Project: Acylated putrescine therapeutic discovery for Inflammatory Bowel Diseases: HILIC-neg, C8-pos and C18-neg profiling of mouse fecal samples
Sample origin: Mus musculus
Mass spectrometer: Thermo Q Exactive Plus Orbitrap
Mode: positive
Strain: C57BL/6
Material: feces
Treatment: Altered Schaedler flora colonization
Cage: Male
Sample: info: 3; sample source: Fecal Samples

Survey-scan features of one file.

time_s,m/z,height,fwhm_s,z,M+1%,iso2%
224,273.206,2.5e5,4,-,-,-
225,548.326,4.6e5,4,-,-,-
225,614.979,3.6e5,3,3,94,-
225,585.628,2.5e5,3,3,98,-
225,600.304,1.0e6,2,3,78,-
225,619.311,4.7e5,4,-,-,-
225,629.654,4.4e5,2,3,106,-
225,602.411,1.1e6,3,1,35,-
225,359.189,6.2e5,3,1,20,-
225,399.181,4.2e5,3,-,-,-
225,570.953,3.3e5,3,3,83,-
225,339.178,3.3e5,3,-,-,-
225,524.275,2.8e5,4,-,-,-
225,543.287,4.5e5,6,-,-,-
225,553.295,4.4e5,3,1,41,-
225,377.199,3.4e5,3,-,-,-
225,573.292,3.0e5,3,-,-,-
225,319.190,2.8e5,3,-,-,-
225,689.347,2.7e5,3,1,49,-
225,522.260,2.5e5,6,-,-,-
225,223.169,2.4e5,27,-,-,-
225,509.309,2.3e5,5,-,-,-
225,351.215,2.3e5,25,-,-,-
226,646.437,7.5e5,3,1,36,-
226,1098.536,5.0e5,2,1,43,-
226,223.064,4.3e5,3,-,-,-
226,500.379,2.6e5,3,-,-,-
226,462.267,1.4e6,3,1,33,-
226,560.263,1.3e6,3,1,37,-
226,569.334,1.1e6,3,1,35,-
226,317.172,8.5e5,5,1,26,-
226,553.339,7.7e5,7,1,35,-
226,474.296,4.7e5,2,1,34,-
226,1097.537,4.2e5,2,-,-,-
226,399.322,3.5e5,3,1,28,-
226,1031.591,2.4e5,2,1,54,-
226,554.246,5.2e5,3,1,41,-
226,690.464,4.9e5,3,1,31,-
226,311.185,3.6e5,3,-,-,-
226,397.306,3.5e5,7,1,31,-
